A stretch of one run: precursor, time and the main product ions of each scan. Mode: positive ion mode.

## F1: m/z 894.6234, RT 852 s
894.6254|793
894.6169|999
842.8098|43
809.6595|43
792.6514|43

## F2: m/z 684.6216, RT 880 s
684.6765|155
684.6691|204
684.6616|288
684.6506|477
684.6395|730
684.6284|923
684.6210|999
684.6099|522
684.6025|314
684.5877|352
684.5729|662
684.5656|700
684.5507|704
684.5397|386
684.5248|269
684.4398|76
684.4029|117
684.2144|117
684.1812|117

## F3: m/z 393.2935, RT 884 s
393.2937|999
281.1654|103
263.1525|103
169.0409|160
167.0481|103
167.0317|103
151.0312|314
150.0258|263
149.0271|263
149.0220|103
113.1298|103

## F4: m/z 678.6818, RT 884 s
678.6826|999
661.6312|109
132.1335|54

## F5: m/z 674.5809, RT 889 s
674.5848|999
674.5739|612
282.0359|37

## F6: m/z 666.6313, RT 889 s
666.6306|999
666.6233|545
648.6522|396
648.6415|492
648.6343|396
648.6199|540
648.6127|343
648.6019|343
59.0646|150

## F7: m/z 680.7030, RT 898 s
680.7090|890
680.7017|999
663.4537|217
662.6460|337

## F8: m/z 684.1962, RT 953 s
684.6216|131
684.5957|174
684.5883|216
684.5809|300
684.5624|390
684.5551|563
684.5440|347
684.5255|216
684.4220|131
684.3887|131
684.2261|390
684.2003|999
684.1818|610
684.1744|394
684.1485|131

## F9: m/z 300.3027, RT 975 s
283.2583|103
283.1798|999
283.1727|737
283.1632|366
242.0483|103
177.1147|160
177.1053|103
133.0853|160
89.0608|160

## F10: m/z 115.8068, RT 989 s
74.0983|999
72.0835|51

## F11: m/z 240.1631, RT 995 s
240.1644|999
180.0264|671
180.0207|508
163.0098|327
133.0871|327
127.0847|835
127.0815|327
85.0457|327

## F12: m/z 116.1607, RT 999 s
74.0984|999
72.0836|58

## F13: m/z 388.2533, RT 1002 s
388.2582|523
388.2527|999
371.3227|383
371.2927|140
371.2328|243
371.2192|290
371.2002|140
371.0940|140
241.1749|140

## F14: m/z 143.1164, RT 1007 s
143.1176|999
143.1142|447
102.0927|98
102.0899|48
101.1115|74
101.1072|98
84.0830|74
84.0804|74
59.0648|48
59.0605|48

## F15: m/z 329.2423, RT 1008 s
329.2431|999
253.0024|200
252.9934|278
250.9995|121
176.9870|161
174.9927|161
174.9852|161
98.9872|78

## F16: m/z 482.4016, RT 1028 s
482.4072|999
482.4010|928
465.3684|281
59.0635|141

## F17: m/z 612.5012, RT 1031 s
612.5093|999
357.0703|326

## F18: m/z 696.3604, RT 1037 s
696.3700|999
696.3625|679
696.3513|757
652.8380|78

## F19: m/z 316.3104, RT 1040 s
316.3085|999
299.3029|554
299.2980|771
299.2882|662
299.2809|445
299.2760|337
281.2438|217
271.9996|217
267.2598|217

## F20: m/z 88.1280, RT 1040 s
88.1167|152
88.1154|475
88.1141|999
88.1127|870
88.1114|374
88.1101|128
88.0743|7

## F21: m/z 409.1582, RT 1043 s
409.1625|999
409.1539|845
392.2783|102
351.1951|102
349.0114|102
268.9932|102
149.0292|102

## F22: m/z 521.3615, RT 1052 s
521.3575|426
463.3160|356
463.2978|999
463.2886|643
463.2795|321

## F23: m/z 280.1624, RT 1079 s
280.1621|831
263.1482|168
206.0921|608
206.0881|554
206.0840|331
205.0792|277
150.0277|945
150.0191|331
149.0274|554
149.0222|999
149.0188|500

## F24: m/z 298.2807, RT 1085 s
298.2823|999
298.2774|722
266.2585|277
266.2401|54
265.2220|54
263.2010|54
256.8922|54
254.0062|54
253.9252|109
253.1737|54
253.1198|54
248.2431|331
69.0724|109
59.0647|54

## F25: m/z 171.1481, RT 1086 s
171.1511|999
89.0676|49
72.0490|49

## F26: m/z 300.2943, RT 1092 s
300.2914|168
283.2117|109
283.1927|223
283.1784|999
283.1713|668
283.1642|331
133.0824|109
89.0583|109

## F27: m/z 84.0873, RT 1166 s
84.0867|322
84.0803|999
84.0647|140
84.0492|68
84.0427|34

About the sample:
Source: Homo sapiens
Preparation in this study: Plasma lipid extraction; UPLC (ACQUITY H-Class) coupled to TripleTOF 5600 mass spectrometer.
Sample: material: plasma
Study: Comparable plasma lipid changes in patients with high-grade cervical intraepithelial neoplasia and patients with cervical cancer
